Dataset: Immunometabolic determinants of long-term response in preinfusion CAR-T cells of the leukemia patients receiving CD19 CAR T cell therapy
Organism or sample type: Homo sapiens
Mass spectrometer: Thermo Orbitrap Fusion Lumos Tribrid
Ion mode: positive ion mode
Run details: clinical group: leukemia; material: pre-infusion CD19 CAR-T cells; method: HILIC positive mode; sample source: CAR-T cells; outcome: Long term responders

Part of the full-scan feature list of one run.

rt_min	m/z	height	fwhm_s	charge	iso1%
4.65	622.407	1.4e5	5	1	44
4.65	139.050	1.2e5	18	-	-
4.65	246.987	1.1e5	13	-	-
4.66	131.118	1.2e6	5	-	-
4.66	159.028	6.7e5	12	1	8
4.66	192.124	1.2e5	5	-	-
4.66	217.119	1.1e5	4	-	-
4.67	189.123	1.9e5	46	-	-
4.67	178.282	1.9e5	3	-	-
4.68	428.374	1.6e5	3	1	21
4.69	594.377	2.4e5	4	1	30
4.69	137.052	2.2e5	5	-	-
4.70	115.086	7.9e5	8	-	-
4.70	261.003	1.5e5	12	-	-
4.71	138.043	3.7e5	12	-	-
4.71	400.342	3.7e5	3	1	22
4.71	729.590	1.9e5	4	1	53
4.71	731.605	1.1e5	5	1	53
4.72	701.559	8.2e5	3	1	43
4.72	83.060	6.3e5	14	-	-
4.72	195.099	5.8e5	11	1	8
4.72	101.071	4.1e5	5	-	-
4.72	184.073	3.1e5	6	-	-
4.72	580.361	2.7e5	4	1	29
4.72	725.557	1.7e5	4	1	47
4.72	78.175	1.6e5	3	-	-
4.72	137.039	1.6e5	3	-	-
4.73	675.543	6.7e5	3	1	33
4.73	689.559	2.8e5	3	1	34
4.73	178.283	2.7e5	2	-	-
4.73	175.001	1.3e5	34	-	-
4.77	508.376	1.1e5	7	-	-
4.78	196.181	1.3e5	12	-	-
4.79	87.092	5.4e5	9	-	-
4.80	438.298	1.7e5	6	1	25
4.80	131.118	1.2e6	8	-	-
4.80	142.134	5.1e5	4	1	8
4.80	115.123	3.4e5	10	-	-
4.81	101.071	4.2e5	8	-	-
4.82	124.087	2.6e5	5	-	-
